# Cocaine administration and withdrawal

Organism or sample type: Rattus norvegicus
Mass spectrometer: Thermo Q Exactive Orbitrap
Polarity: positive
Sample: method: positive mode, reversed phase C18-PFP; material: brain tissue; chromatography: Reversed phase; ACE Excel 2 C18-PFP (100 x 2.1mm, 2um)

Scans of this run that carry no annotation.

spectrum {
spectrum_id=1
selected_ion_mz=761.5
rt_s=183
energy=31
Product m/z;Abund
478.2;19.5
559.2;25.5
560.1;13.9
568.7;58.4
577.2;21.7
605.4;19.0
630.3;12.8
660.4;12.9
679.4;30.1
706.8;14.0
711.3;100.0
712.4;13.9
717.3;57.9
748.3;17.5
}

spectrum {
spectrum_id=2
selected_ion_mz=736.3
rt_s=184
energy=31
Product m/z;Abund
377.1;45.8
431.3;18.4
448.0;17.9
476.2;32.8
547.3;22.3
568.7;100.0
605.6;31.8
611.2;23.4
674.7;14.5
679.4;55.4
682.9;67.8
711.6;26.9
717.4;84.6
722.8;16.5
}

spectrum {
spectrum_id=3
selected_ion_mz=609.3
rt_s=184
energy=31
Product m/z;Abund
201.1;9.1
478.1;8.5
495.6;10.2
538.5;11.6
559.2;13.7
560.1;8.5
565.7;10.9
566.6;9.7
568.7;100.0
570.6;9.5
577.2;21.5
595.3;24.5
598.6;9.2
599.4;49.6
}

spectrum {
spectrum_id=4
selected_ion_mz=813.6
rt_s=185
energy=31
Product m/z;Abund
390.0;4.4
649.6;5.9
693.4;49.8
699.2;5.2
717.3;24.9
720.3;5.4
721.1;5.2
725.9;13.7
726.6;100.0
766.5;13.8
778.4;18.6
779.5;7.2
790.6;5.5
791.4;48.9
}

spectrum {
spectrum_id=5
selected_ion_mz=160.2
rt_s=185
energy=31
Product m/z;Abund
114.2;100.0
}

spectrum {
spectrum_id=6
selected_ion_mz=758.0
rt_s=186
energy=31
Product m/z;Abund
478.2;14.6
559.2;18.7
560.2;13.4
564.0;60.8
577.2;18.8
600.9;19.9
630.3;10.8
648.3;9.8
655.8;9.4
674.6;19.0
703.6;21.4
707.8;100.0
712.8;38.7
744.1;16.7
}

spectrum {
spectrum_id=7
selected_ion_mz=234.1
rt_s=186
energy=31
Product m/z;Abund
217.1;100.0
}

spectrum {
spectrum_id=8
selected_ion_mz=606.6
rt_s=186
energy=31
Product m/z;Abund
201.1;10.3
478.1;10.9
532.3;11.4
534.9;22.2
559.1;16.3
562.7;19.5
563.9;100.0
564.6;23.2
567.3;9.8
577.2;25.0
582.8;9.6
591.6;31.5
594.9;41.0
595.8;42.3
}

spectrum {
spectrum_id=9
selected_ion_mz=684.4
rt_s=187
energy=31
Product m/z;Abund
483.9;15.5
511.8;5.6
552.7;5.1
567.0;3.8
595.6;5.8
606.1;7.0
607.2;4.3
608.1;3.5
644.8;100.0
652.4;3.7
656.6;8.0
665.2;3.7
670.0;14.8
674.4;13.2
}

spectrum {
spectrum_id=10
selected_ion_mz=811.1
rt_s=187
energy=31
Product m/z;Abund
724.0;49.7
742.3;68.1
743.6;76.1
745.4;56.5
747.9;52.6
752.6;49.9
761.3;56.9
785.1;98.1
791.2;58.3
792.2;72.4
797.9;58.1
798.7;71.3
799.7;100.0
800.9;84.3
}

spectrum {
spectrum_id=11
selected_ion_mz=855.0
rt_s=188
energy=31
Product m/z;Abund
607.3;22.5
608.3;19.2
644.7;100.0
681.7;20.9
706.3;26.3
707.3;18.8
755.5;38.9
792.9;41.4
793.5;82.2
830.2;19.2
831.0;23.0
836.5;62.3
837.2;25.7
842.1;23.5
}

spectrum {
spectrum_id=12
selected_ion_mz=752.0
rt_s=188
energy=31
Product m/z;Abund
478.2;15.0
556.2;75.9
556.9;15.0
559.2;32.3
577.2;25.2
592.9;22.9
648.2;18.5
667.1;43.1
702.0;100.0
705.2;64.3
733.5;31.1
736.5;16.6
739.0;18.8
742.1;28.3
}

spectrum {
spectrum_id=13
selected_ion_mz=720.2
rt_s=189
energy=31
Product m/z;Abund
478.2;22.9
513.6;50.7
550.3;17.6
559.2;29.0
560.2;14.5
577.3;25.6
624.3;14.2
662.4;40.3
665.2;14.4
669.9;100.0
670.8;13.4
699.4;21.4
705.3;26.3
707.0;12.5
}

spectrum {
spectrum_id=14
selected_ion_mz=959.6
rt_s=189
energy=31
Product m/z;Abund
559.2;18.3
656.5;20.7
763.2;15.6
769.5;80.7
770.1;91.9
825.3;38.4
887.2;47.2
892.7;100.0
893.4;66.8
933.5;32.0
935.6;55.0
936.2;23.2
936.9;19.0
947.6;28.3
}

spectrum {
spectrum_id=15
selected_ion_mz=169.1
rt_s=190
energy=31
Product m/z;Abund
123.1;2.7
137.0;3.2
141.2;4.4
150.1;71.0
151.1;100.0
}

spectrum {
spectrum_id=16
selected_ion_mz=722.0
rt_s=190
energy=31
Product m/z;Abund
521.0;71.3
561.6;35.2
568.7;29.5
570.3;70.6
571.0;51.7
605.7;43.7
611.4;28.6
617.2;42.0
641.9;31.8
660.4;42.0
663.4;38.8
679.0;38.1
679.7;100.0
711.6;58.1
}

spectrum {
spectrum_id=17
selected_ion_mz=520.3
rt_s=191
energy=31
Product m/z;Abund
503.2;100.0
}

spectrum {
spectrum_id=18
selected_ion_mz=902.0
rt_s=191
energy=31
Product m/z;Abund
605.5;7.2
717.4;6.1
798.8;6.1
813.7;10.2
816.7;8.6
822.2;8.7
823.0;7.0
843.2;8.9
852.3;100.0
853.3;19.5
867.7;6.5
877.6;7.9
878.5;10.9
888.7;6.1
}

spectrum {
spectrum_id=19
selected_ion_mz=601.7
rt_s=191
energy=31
Product m/z;Abund
426.8;7.8
510.0;11.2
512.2;8.0
520.9;19.8
542.9;17.0
561.7;9.5
562.6;12.4
565.6;17.1
566.3;11.6
568.7;100.0
570.2;18.2
570.9;22.4
576.3;16.5
577.1;11.0
}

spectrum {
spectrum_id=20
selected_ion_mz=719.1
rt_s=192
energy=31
Product m/z;Abund
520.9;45.8
561.6;26.2
563.9;33.3
570.5;83.9
597.2;19.4
606.1;38.0
606.9;20.0
613.6;32.3
638.6;29.7
655.9;43.7
663.6;34.4
674.8;100.0
706.6;31.3
707.4;26.6
}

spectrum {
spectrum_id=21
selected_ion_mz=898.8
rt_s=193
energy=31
Product m/z;Abund
563.6;12.0
600.7;10.4
749.7;10.4
755.8;11.6
811.9;12.1
817.8;14.1
836.2;21.7
845.0;73.9
845.7;100.0
846.8;13.7
859.7;13.1
864.2;11.1
877.4;14.5
878.5;12.5
}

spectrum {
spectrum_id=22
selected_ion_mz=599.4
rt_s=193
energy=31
Product m/z;Abund
423.3;9.6
492.0;8.9
507.4;6.7
521.0;21.0
534.8;7.1
542.8;10.1
561.7;15.3
562.8;22.9
564.0;100.0
566.4;7.6
570.5;30.0
576.8;17.5
582.6;11.4
586.8;10.2
}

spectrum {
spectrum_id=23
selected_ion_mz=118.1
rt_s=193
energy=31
Product m/z;Abund
72.1;100.0
}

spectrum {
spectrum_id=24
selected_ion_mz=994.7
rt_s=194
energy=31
Product m/z;Abund
385.1;4.2
822.6;7.3
860.6;4.7
861.3;2.9
866.6;100.0
883.9;5.7
889.9;3.9
890.5;5.3
921.7;2.6
927.4;10.0
928.0;29.0
944.3;2.3
950.6;11.8
}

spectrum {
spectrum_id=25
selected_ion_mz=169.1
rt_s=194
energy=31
Product m/z;Abund
123.2;2.2
137.0;5.1
141.1;5.8
150.1;79.0
151.1;100.0
}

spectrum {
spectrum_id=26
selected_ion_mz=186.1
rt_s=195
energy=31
Product m/z;Abund
110.1;87.5
111.1;10.9
123.2;14.7
126.2;11.7
139.1;18.7
140.1;66.5
141.1;14.0
151.1;11.5
157.1;14.4
158.1;10.9
167.1;95.7
168.2;52.3
169.0;100.0
170.1;18.8
}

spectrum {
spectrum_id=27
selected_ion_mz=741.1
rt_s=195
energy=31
Product m/z;Abund
435.2;16.5
515.3;32.3
548.3;17.7
619.0;19.8
624.0;39.5
633.1;53.4
651.6;14.6
659.6;16.4
668.7;81.2
673.6;93.5
677.3;53.4
682.5;100.0
687.4;23.2
732.0;15.4
}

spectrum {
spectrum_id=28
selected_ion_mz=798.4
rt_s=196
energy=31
Product m/z;Abund
568.5;100.0
605.4;34.6
606.1;25.2
607.3;27.8
679.4;32.1
706.4;25.2
707.3;24.0
717.3;50.3
724.2;31.0
736.1;37.0
754.7;43.3
760.3;25.7
761.0;27.8
784.9;31.8
}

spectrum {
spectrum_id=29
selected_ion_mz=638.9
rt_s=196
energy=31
Product m/z;Abund
538.4;18.4
566.2;15.9
568.7;100.0
595.0;25.6
599.3;27.4
605.7;54.6
607.2;18.2
608.3;24.1
611.3;89.4
612.7;60.3
613.4;15.4
617.1;52.7
625.3;34.6
627.9;23.6
}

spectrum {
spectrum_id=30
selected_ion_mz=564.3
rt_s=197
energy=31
Product m/z;Abund
459.3;2.2
547.2;100.0
}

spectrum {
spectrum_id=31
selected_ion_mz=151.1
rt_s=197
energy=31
Product m/z;Abund
107.2;5.4
123.1;100.0
124.1;24.7
}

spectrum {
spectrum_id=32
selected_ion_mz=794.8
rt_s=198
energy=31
Product m/z;Abund
564.0;100.0
600.6;30.1
601.3;26.1
607.1;34.1
625.3;26.8
674.4;28.5
675.1;28.8
706.2;35.9
707.3;56.6
712.8;47.7
724.3;39.0
732.3;40.4
749.8;35.0
755.9;88.4
}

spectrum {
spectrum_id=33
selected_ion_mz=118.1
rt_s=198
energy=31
Product m/z;Abund
72.2;100.0
}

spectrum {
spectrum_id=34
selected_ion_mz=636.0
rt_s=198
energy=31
Product m/z;Abund
492.1;21.1
534.9;30.7
562.7;25.3
563.7;40.4
564.3;81.3
591.5;35.7
595.9;29.7
601.0;54.7
606.3;76.7
607.0;82.8
608.4;19.7
609.4;100.0
613.6;66.4
625.3;37.0
}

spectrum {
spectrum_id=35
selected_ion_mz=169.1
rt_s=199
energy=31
Product m/z;Abund
123.1;2.8
137.0;4.9
141.2;6.1
150.1;84.9
151.1;100.0
}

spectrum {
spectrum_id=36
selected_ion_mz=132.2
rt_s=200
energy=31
Product m/z;Abund
86.1;100.0
}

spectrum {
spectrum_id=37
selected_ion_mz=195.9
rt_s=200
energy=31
Product m/z;Abund
151.1;2.3
154.2;2.0
163.9;100.0
177.1;5.2
178.1;3.9
}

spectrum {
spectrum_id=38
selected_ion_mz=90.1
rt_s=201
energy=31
Product m/z;Abund
57.0;4.4
58.0;4.4
60.3;3.6
61.4;35.9
62.1;38.3
71.1;2.7
72.1;100.0
72.9;2.0
}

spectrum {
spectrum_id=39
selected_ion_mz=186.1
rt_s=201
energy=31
Product m/z;Abund
98.2;6.0
110.1;48.5
111.2;5.5
123.1;9.0
139.1;10.7
140.1;8.5
141.1;5.3
149.1;5.9
151.1;5.5
157.1;7.3
167.1;100.0
168.2;33.8
169.0;35.4
170.1;5.8
}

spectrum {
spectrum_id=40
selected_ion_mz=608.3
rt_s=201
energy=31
Product m/z;Abund
397.3;3.0
547.2;2.1
591.2;100.0
}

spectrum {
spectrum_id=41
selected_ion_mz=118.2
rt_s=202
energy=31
Product m/z;Abund
72.1;100.0
}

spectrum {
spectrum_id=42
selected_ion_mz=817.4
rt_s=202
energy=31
Product m/z;Abund
319.2;46.4
387.2;43.3
447.2;23.2
583.3;57.8
584.4;19.3
594.2;15.3
649.2;13.8
658.1;13.0
696.4;14.7
731.6;15.2
758.6;100.0
759.7;30.0
799.6;39.0
800.5;16.7
}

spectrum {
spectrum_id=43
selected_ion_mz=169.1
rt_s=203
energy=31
Product m/z;Abund
123.2;2.9
136.9;5.6
141.2;4.9
150.1;74.7
151.1;100.0
}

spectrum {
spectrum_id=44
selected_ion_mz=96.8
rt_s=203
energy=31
Product m/z;Abund
55.1;23.5
67.2;7.8
68.0;9.4
69.2;85.5
79.1;100.0
97.1;2.3
}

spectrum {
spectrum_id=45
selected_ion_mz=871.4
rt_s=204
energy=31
Product m/z;Abund
518.0;100.0
595.5;34.5
644.8;25.1
665.7;25.3
708.6;39.7
750.3;19.7
783.4;25.2
801.2;20.2
819.9;25.3
820.9;39.7
824.7;62.5
838.5;21.5
846.4;25.3
851.3;19.9
}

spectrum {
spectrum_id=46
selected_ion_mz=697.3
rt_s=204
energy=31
Product m/z;Abund
414.2;4.4
513.2;4.6
518.1;10.4
586.5;3.8
595.3;8.3
636.5;7.1
640.0;4.6
645.2;11.1
660.1;100.0
661.9;3.8
665.5;15.8
666.1;14.6
670.3;4.2
679.2;4.0
}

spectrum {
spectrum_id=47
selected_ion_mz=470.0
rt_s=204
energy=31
Product m/z;Abund
396.1;100.0
397.3;31.8
423.0;30.0
425.2;20.0
437.4;16.5
439.1;17.8
442.2;23.5
451.2;24.9
452.2;64.6
453.3;25.2
454.4;17.9
455.7;17.1
457.8;16.6
460.4;17.5
}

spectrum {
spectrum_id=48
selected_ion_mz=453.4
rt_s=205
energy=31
Product m/z;Abund
209.2;11.5
210.2;4.1
226.2;5.7
336.3;6.2
435.4;100.0
436.3;28.6
}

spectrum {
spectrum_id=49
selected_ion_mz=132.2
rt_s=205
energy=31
Product m/z;Abund
86.1;100.0
}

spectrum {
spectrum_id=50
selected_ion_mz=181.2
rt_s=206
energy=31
Product m/z;Abund
133.1;48.4
134.2;100.0
135.1;35.8
136.1;4.8
162.0;3.0
}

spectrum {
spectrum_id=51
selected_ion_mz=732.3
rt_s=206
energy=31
Product m/z;Abund
550.8;45.8
657.3;69.4
687.7;57.3
688.8;64.5
698.9;75.1
699.6;47.1
700.5;76.2
710.9;44.3
713.2;93.0
714.3;78.1
715.4;100.0
719.9;71.1
722.6;64.6
732.5;54.9
}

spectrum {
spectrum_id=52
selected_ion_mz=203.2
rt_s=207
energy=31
Product m/z;Abund
142.2;4.1
143.1;5.4
156.1;18.1
157.2;6.9
159.0;100.0
160.1;26.6
167.1;5.9
170.4;4.2
172.0;4.0
174.3;4.2
175.1;4.2
184.2;14.2
185.1;25.2
186.2;16.9
}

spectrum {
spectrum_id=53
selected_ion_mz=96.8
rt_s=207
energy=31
Product m/z;Abund
55.1;46.6
67.2;100.0
69.0;48.0
79.3;47.1
}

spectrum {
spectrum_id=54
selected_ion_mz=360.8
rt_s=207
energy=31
Product m/z;Abund
229.0;16.9
298.2;18.0
312.2;38.3
313.2;100.0
314.3;49.0
316.1;19.7
317.1;72.9
318.2;18.0
333.3;18.9
341.2;21.6
342.2;75.5
343.3;50.7
346.0;12.2
361.1;15.6
}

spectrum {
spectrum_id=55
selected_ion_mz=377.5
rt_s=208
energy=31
Product m/z;Abund
135.1;53.8
269.2;37.3
312.3;25.8
316.8;26.7
330.2;22.3
332.2;45.7
333.2;100.0
334.2;64.4
355.4;29.2
358.2;37.1
359.3;81.9
360.2;38.1
360.9;61.0
377.2;24.9
}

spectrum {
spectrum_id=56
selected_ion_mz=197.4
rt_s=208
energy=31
Product m/z;Abund
124.0;100.0
151.1;2.3
152.1;2.2
163.2;3.2
164.3;2.7
165.1;2.8
166.2;5.1
168.2;5.6
170.2;2.9
179.1;7.0
180.1;13.9
181.2;5.5
}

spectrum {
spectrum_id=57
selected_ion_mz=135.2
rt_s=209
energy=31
Product m/z;Abund
73.1;2.2
89.1;100.0
107.1;9.0
117.1;4.5
135.1;15.6
}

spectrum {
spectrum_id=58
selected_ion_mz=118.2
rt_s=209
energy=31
Product m/z;Abund
72.1;100.0
}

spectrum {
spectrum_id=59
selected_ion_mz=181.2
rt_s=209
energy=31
Product m/z;Abund
132.3;5.8
133.2;63.9
134.1;100.0
135.1;25.4
149.0;3.8
161.0;2.9
162.0;3.3
}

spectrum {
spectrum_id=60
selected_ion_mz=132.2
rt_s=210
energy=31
Product m/z;Abund
86.1;100.0
}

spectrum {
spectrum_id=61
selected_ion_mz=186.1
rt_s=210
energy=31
Product m/z;Abund
110.0;94.2
111.1;21.0
123.2;19.9
126.0;9.8
139.1;19.2
140.1;15.8
143.1;9.7
151.1;15.9
157.1;22.4
158.2;13.4
167.0;100.0
168.3;63.2
169.1;91.1
170.0;12.7
}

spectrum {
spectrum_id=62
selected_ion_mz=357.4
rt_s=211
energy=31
Product m/z;Abund
340.2;70.8
348.6;100.0
}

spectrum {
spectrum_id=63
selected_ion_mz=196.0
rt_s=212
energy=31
Product m/z;Abund
151.1;2.2
163.9;100.0
177.1;3.8
178.1;4.5
}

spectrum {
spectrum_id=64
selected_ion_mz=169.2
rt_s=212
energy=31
Product m/z;Abund
107.2;2.8
123.2;4.7
137.0;10.0
141.1;7.4
150.1;68.3
151.1;100.0
}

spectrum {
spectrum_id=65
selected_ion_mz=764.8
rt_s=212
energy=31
Product m/z;Abund
304.8;21.9
452.5;20.0
595.5;22.1
608.4;100.0
609.4;26.8
645.1;26.0
677.9;16.7
685.0;51.8
707.4;17.0
708.3;33.4
709.0;54.7
717.7;18.3
718.4;26.4
750.4;25.7
}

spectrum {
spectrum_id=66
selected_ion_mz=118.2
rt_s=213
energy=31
Product m/z;Abund
72.1;100.0
}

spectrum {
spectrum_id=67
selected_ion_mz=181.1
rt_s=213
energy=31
Product m/z;Abund
132.3;3.6
133.2;56.6
134.1;100.0
135.1;21.6
149.0;19.1
162.1;3.4
163.1;6.5
}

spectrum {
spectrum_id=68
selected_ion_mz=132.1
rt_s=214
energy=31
Product m/z;Abund
86.1;100.0
}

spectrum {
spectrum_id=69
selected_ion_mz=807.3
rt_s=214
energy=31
Product m/z;Abund
389.9;34.8
439.4;14.1
537.5;18.0
645.5;11.4
685.2;32.2
708.7;41.7
717.9;9.8
750.4;22.2
763.2;13.5
778.4;100.0
779.5;34.4
783.4;39.3
784.7;26.3
792.0;11.5
}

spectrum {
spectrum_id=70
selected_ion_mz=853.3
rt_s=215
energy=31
Product m/z;Abund
298.2;2.7
500.3;8.1
762.0;5.3
779.9;2.7
785.8;81.3
813.9;6.3
814.7;3.4
817.1;3.6
817.8;8.4
822.8;2.3
823.4;100.0
827.2;10.0
828.1;2.3
840.8;2.0
}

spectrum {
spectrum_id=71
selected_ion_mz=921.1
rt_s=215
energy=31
Product m/z;Abund
500.3;13.7
501.3;4.8
785.8;40.5
814.1;6.0
817.8;4.4
823.5;76.9
829.7;5.6
847.0;6.6
853.0;100.0
853.6;79.0
855.7;3.4
881.6;5.9
882.3;3.8
891.0;39.2
}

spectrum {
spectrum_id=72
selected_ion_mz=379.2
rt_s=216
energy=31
Product m/z;Abund
244.1;7.5
245.2;14.3
258.1;3.7
360.2;2.0
361.1;6.7
362.2;100.0
370.7;97.1
}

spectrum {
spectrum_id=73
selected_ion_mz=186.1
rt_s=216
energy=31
Product m/z;Abund
110.1;72.9
123.1;19.2
139.1;20.9
140.2;15.9
141.1;9.5
149.1;9.9
151.1;13.6
153.1;10.2
157.0;25.3
158.1;10.2
167.1;100.0
168.2;42.5
169.0;89.4
170.0;11.7
}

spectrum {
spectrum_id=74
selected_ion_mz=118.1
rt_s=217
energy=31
Product m/z;Abund
72.1;100.0
}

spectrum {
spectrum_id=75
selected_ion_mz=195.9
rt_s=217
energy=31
Product m/z;Abund
151.1;2.9
163.9;100.0
177.1;4.7
178.1;6.0
}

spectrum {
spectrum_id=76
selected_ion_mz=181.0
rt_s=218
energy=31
Product m/z;Abund
133.1;65.4
134.1;100.0
135.1;19.6
149.0;28.6
161.0;2.0
162.0;5.1
163.1;10.2
}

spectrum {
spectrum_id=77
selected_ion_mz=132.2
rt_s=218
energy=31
Product m/z;Abund
86.1;100.0
}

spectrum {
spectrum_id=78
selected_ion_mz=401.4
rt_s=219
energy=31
Product m/z;Abund
295.5;2.4
384.3;69.2
392.7;100.0
}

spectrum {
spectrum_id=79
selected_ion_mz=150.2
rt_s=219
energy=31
Product m/z;Abund
93.1;2.2
104.1;3.0
107.1;74.1
108.1;4.9
121.0;18.6
122.1;18.0
123.1;79.2
130.0;13.4
131.0;81.9
132.1;100.0
133.1;38.4
148.3;3.3
150.1;16.9
}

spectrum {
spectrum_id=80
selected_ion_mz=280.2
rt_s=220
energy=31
Product m/z;Abund
207.2;5.8
219.2;5.2
234.2;100.0
235.2;16.0
236.2;7.2
}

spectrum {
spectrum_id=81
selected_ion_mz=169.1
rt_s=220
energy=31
Product m/z;Abund
107.2;2.1
123.1;4.0
137.0;18.0
141.2;9.9
150.1;100.0
151.1;97.9
}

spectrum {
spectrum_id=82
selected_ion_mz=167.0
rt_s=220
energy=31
Product m/z;Abund
107.2;4.0
120.2;37.2
121.2;11.5
123.1;5.6
125.2;2.3
135.0;100.0
138.1;6.7
139.1;6.8
148.1;3.7
149.1;33.6
150.1;28.0
152.9;3.2
}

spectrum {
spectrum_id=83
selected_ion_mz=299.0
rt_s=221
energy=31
Product m/z;Abund
149.2;6.6
150.1;100.0
212.1;5.7
280.3;3.7
}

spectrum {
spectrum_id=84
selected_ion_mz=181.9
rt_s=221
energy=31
Product m/z;Abund
133.1;42.2
134.1;100.0
135.1;37.8
136.2;4.4
140.1;4.2
150.1;3.2
160.9;2.0
162.0;3.0
163.1;3.4
}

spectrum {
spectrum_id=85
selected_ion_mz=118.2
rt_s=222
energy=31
Product m/z;Abund
72.1;100.0
}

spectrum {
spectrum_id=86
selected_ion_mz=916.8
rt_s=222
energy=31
Product m/z;Abund
579.2;27.0
642.1;16.6
689.3;27.0
690.2;39.5
707.3;66.7
708.2;20.1
743.6;67.3
800.0;80.0
800.6;79.5
835.1;32.0
843.0;43.5
848.8;100.0
849.7;45.4
885.3;30.5
}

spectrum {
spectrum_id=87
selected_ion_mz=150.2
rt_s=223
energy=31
Product m/z;Abund
107.2;2.8
121.2;4.3
122.2;13.8
123.1;21.1
130.0;14.9
131.1;93.6
132.1;100.0
133.2;14.6
148.1;3.3
150.1;17.8
}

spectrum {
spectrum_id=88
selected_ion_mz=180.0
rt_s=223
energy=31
Product m/z;Abund
119.1;4.1
121.2;4.5
132.0;4.0
133.1;15.5
134.1;8.9
151.2;2.6
161.1;23.5
163.1;100.0
}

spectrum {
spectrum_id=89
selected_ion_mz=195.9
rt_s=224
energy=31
Product m/z;Abund
133.1;2.0
149.2;2.3
151.1;3.1
163.9;100.0
167.1;3.6
177.1;5.5
178.1;7.8
179.2;9.1
}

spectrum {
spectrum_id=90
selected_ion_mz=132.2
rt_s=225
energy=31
Product m/z;Abund
86.1;100.0
}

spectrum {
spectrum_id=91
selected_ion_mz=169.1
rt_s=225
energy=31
Product m/z;Abund
109.1;2.2
123.1;4.9
137.0;18.0
141.1;10.3
150.2;100.0
151.1;97.4
}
